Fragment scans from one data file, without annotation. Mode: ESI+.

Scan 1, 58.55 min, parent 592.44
strong (>30%): 570.4379 592.4400
